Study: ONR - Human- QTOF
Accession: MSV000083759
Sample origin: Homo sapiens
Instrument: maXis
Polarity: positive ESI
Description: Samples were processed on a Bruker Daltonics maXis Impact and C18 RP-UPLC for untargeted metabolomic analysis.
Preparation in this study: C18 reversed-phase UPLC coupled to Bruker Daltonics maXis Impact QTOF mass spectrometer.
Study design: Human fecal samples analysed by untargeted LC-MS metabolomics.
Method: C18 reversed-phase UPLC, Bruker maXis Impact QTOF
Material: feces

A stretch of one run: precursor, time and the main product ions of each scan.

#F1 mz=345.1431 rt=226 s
strong (>30%): 345.1430 204.0635
medium (5-30%): 207.0514 164.0709 275.1394 136.0749 180.1025 238.0365 146.0580 206.0438

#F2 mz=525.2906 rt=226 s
strong (>30%): 525.2926
weak (<5%): 271.1302

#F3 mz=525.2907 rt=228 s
strong (>30%): 525.2910
weak (<5%): 271.1305

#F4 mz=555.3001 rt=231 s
strong (>30%): 555.2998 553.2482
medium (5-30%): 495.2433
weak (<5%): 293.1440 155.0704 496.2494 285.1547 437.2375

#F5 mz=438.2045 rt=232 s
strong (>30%): 293.1433 349.1855 305.1582 323.0833
medium (5-30%): 393.2122 435.1836 180.1032 348.1213 261.1313 367.1146

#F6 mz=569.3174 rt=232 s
strong (>30%): 569.3176
weak (<5%): 293.1435

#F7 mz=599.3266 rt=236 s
strong (>30%): 599.3273 597.2745
weak (<5%): 539.2691 155.0709 315.1585 597.3557 307.1682

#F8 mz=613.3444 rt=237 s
strong (>30%): 613.3453
weak (<5%): 315.1575

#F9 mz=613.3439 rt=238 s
strong (>30%): 613.3442
weak (<5%): 613.6743 613.7615

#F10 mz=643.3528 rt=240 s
strong (>30%): 643.3536
medium (5-30%): 641.3013
weak (<5%): 583.2980 319.1665 196.0971 182.0835 164.0704 347.1593 584.3005 337.1707

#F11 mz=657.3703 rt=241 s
strong (>30%): 657.3713
weak (<5%): 657.7120 657.8026

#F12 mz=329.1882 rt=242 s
strong (>30%): 89.0597 133.0860 177.1126
medium (5-30%): 144.0754 131.0700
weak (<5%): 87.0435 217.1000 287.1484 221.1391 188.1656
